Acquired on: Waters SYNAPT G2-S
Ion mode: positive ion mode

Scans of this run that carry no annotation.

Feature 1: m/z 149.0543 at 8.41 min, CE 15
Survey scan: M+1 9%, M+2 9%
strong (>30%): 105.027
medium (5-30%): 149.051 92.043 107.043 149.057 106.031

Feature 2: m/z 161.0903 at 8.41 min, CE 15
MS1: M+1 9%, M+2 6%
strong (>30%): 133.059 161.089 128.059 158.035

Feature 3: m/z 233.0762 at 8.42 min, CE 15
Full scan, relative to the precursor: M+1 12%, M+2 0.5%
strong (>30%): 202.084 93.994 233.076 135.832 167.137 211.933 228.045 179.891 222.019 191.022 89.945 206.015
medium (5-30%): 78.100 142.056 191.941 111.131 178.075 111.911 86.947 97.945 107.078 134.888 72.995 139.034 224.846 223.931 225.897 150.906

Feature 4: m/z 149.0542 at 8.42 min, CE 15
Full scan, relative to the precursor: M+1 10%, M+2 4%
strong (>30%): 149.051 105.028 77.032
medium (5-30%): 79.047 96.106 95.939

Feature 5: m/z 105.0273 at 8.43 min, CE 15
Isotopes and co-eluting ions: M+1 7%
strong (>30%): 88.093 103.046 61.897 67.064

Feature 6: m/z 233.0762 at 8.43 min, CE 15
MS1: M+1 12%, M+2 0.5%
strong (>30%): 149.907 90.988 233.073 170.944 115.984 216.222 115.039 134.092 148.900 191.137 173.045
medium (5-30%): 132.073 212.845 218.989

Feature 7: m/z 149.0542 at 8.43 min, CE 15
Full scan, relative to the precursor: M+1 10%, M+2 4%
strong (>30%): 105.026 149.057
medium (5-30%): 77.033 106.031 87.077 58.067

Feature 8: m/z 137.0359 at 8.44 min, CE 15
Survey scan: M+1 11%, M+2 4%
strong (>30%): 98.952

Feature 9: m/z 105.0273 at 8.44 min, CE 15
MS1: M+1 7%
strong (>30%): 82.506

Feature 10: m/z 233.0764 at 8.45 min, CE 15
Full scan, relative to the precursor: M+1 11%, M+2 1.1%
strong (>30%): 207.052 213.753 189.900 57.961 173.098 108.037 192.195 172.839 156.978 231.077
medium (5-30%): 177.889 109.057 169.047 230.020 175.046 129.894 228.002 168.952 177.123 67.013 107.974 152.975 208.040 143.082 123.044 142.930 149.126 206.798

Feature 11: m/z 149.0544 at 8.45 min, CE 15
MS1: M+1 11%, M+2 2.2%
strong (>30%): 77.031 105.027 149.053 134.047 102.917
medium (5-30%): 131.057 110.127 131.083

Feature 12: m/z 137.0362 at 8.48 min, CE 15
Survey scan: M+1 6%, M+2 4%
strong (>30%): 50.175 121.854 87.817
